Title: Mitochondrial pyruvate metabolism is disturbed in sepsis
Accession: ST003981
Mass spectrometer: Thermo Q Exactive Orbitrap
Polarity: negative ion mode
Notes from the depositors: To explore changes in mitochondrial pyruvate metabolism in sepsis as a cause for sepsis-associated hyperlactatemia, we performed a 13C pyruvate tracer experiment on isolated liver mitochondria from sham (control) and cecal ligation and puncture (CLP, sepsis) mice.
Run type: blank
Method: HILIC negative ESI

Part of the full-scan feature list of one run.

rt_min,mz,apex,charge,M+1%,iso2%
13.57,161.046,4.0e7,-,-,-
13.57,175.097,2.5e7,-,-,-
13.61,87.045,7.8e7,-,-,-
13.67,157.087,3.8e7,-,-,-
13.67,155.071,2.9e7,-,-,-
13.71,87.045,6.9e7,-,-,-
13.71,88.988,2.8e7,-,-,-
13.75,115.040,4.0e7,-,-,-
13.77,87.045,6.8e7,-,-,-
13.77,159.103,5.6e7,-,-,-
13.82,157.087,4.2e7,-,-,-
13.87,161.046,3.8e7,-,-,-
13.89,159.103,5.6e7,-,-,-
13.89,175.097,2.9e7,-,-,-
13.93,87.045,5.5e7,-,-,-
13.93,157.087,4.4e7,-,-,-
13.93,133.014,3.9e7,-,-,-
13.94,155.071,4.2e7,-,-,-
13.95,115.040,5.4e7,-,-,-
13.97,115.040,5.9e7,-,-,-
13.97,155.071,4.6e7,-,-,-
13.97,157.087,4.6e7,-,-,-
14.01,87.045,5.3e7,-,-,-
14.06,155.071,5.2e7,-,-,-
14.07,115.040,5.7e7,-,-,-
14.10,133.014,7.0e7,1,4,-
14.10,175.097,3.0e7,-,-,-
14.11,159.103,5.9e7,-,-,-
14.11,155.071,5.5e7,-,-,-
14.11,157.087,4.7e7,-,-,-
14.25,155.071,6.0e7,-,-,-
14.25,157.087,5.0e7,-,-,-
14.30,157.087,5.3e7,-,-,-
14.39,129.056,3.3e7,-,-,-
14.40,159.103,6.5e7,-,-,-
14.40,155.071,6.0e7,-,-,-
14.40,157.087,5.2e7,-,-,-
14.40,115.040,3.3e7,-,-,-
14.40,145.087,2.9e7,-,-,-
14.50,157.087,5.2e7,-,-,-
